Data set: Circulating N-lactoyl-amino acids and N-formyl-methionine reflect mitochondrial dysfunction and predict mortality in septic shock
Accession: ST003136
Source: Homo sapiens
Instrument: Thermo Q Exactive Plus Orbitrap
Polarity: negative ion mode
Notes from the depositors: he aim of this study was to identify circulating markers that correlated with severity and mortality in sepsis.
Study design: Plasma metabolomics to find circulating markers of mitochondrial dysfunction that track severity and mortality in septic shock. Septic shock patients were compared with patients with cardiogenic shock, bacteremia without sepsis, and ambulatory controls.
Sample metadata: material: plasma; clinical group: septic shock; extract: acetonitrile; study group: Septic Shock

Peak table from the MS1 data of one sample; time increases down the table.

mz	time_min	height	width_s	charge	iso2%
378.002	2.11	3.5e5	12	1	108
114.986	2.11	2.1e5	16	-	-
425.977	2.11	1.3e5	10	-	-
423.979	2.11	1.2e5	10	-	-
124.052	2.11	9.7e4	11	-	-
303.682	2.11	6.3e4	13	-	-
453.129	2.11	4.6e4	7	-	-
142.917	2.13	9.7e5	13	-	-
184.823	2.13	2.0e5	11	-	-
167.035	2.13	2.0e5	19	-	-
152.044	2.13	1.6e5	20	-	-
340.096	2.13	1.1e5	24	-	-
268.931	2.13	1.0e5	17	-	-
160.843	2.13	9.8e4	10	-	-
449.065	2.13	8.0e4	16	-	-
226.120	2.13	7.4e4	13	-	-
226.956	2.13	7.0e4	11	-	-
355.168	2.13	5.0e4	12	-	-
148.049	2.13	4.9e4	14	-	-
177.870	2.13	4.8e4	6	-	-
117.056	2.13	4.8e4	7	-	-
140.919	2.15	9.5e5	13	-	-
357.102	2.15	6.4e5	23	-	-
189.004	2.15	5.1e5	18	1	-
182.825	2.15	3.8e5	11	-	-
337.005	2.15	3.6e5	11	1	102
117.019	2.15	2.8e5	25	-	-
180.827	2.15	2.0e5	11	-	-
80.915	2.15	1.5e5	13	-	-
451.080	2.15	1.4e5	16	-	-
411.056	2.15	1.1e5	16	-	-
270.929	2.15	1.1e5	16	-	-
317.099	2.15	1.0e5	13	-	-
228.954	2.15	9.7e4	8	-	-
425.082	2.15	9.0e4	17	-	-
429.096	2.15	7.5e4	14	-	-
198.799	2.15	7.1e4	8	-	-
585.974	2.15	6.0e4	11	-	-
335.170	2.15	5.9e4	25	-	-
162.841	2.15	5.5e4	7	-	-
158.845	2.15	5.1e4	8	-	-
93.035	2.17	7.2e5	30	-	-
100.004	2.17	7.0e5	13	-	-
136.040	2.17	1.8e5	18	-	-
437.134	2.17	1.6e5	14	-	-
439.131	2.17	1.5e5	14	1	-
179.844	2.17	1.5e5	16	-	-
147.066	2.17	1.4e5	17	-	-
181.842	2.17	1.4e5	16	-	-
413.054	2.17	9.5e4	16	-	-
447.066	2.17	9.1e4	16	-	-
136.077	2.17	8.7e4	12	-	-
207.051	2.17	7.9e4	13	-	-
427.097	2.17	7.0e4	14	-	-
176.850	2.17	7.0e4	14	-	-
222.765	2.17	6.5e4	16	-	-
228.074	2.17	6.3e4	34	-	-
733.318	2.17	4.7e4	16	-	-
426.055	2.19	1.8e5	24	-	-
106.041	2.19	7.3e4	36	-	-
336.662	2.19	6.8e4	17	-	-
425.065	2.19	6.5e4	17	-	-
231.549	2.19	5.6e4	24	-	-
210.008	2.19	5.1e4	12	-	-
223.134	2.19	4.8e4	19	-	-
230.978	2.21	6.6e5	10	1	103
367.140	2.21	1.9e5	32	-	-
449.082	2.21	1.6e5	16	-	-
580.363	2.21	1.3e5	29	-	-
123.045	2.21	1.2e5	20	-	-
427.080	2.21	1.0e5	16	-	-
111.045	2.21	9.5e4	17	-	-
423.066	2.21	7.9e4	14	-	-
92.026	2.21	6.8e4	47	-	-
257.078	2.21	6.4e4	11	-	-
132.030	2.21	6.4e4	11	-	-
157.014	2.21	5.2e4	14	-	-
533.103	2.21	4.8e4	10	-	-
150.056	2.23	9.7e5	7	1	54
255.125	2.23	3.3e5	22	-	-
514.133	2.23	3.1e5	29	1	-
369.156	2.23	3.1e5	36	-	-
194.057	2.23	1.5e5	7	-	-
343.086	2.23	1.4e5	20	-	-
608.075	2.23	1.3e5	18	1	93
582.379	2.23	1.1e5	29	1	-
544.105	2.23	6.8e4	40	-	-
94.038	2.23	5.8e4	18	-	-
199.134	2.23	5.7e4	16	-	-
401.064	2.23	5.4e4	12	-	-
255.621	2.23	4.8e4	17	-	-
579.988	2.23	4.7e4	11	-	-
345.156	2.25	2.0e5	31	1	-
197.057	2.25	1.7e5	11	-	-
124.040	2.25	1.5e5	19	-	-
161.009	2.25	1.5e5	22	-	-
113.061	2.25	6.1e4	29	-	-
132.067	2.25	5.4e4	7	-	-
579.350	2.25	5.2e4	19	-	-
287.105	2.25	5.1e4	13	-	-
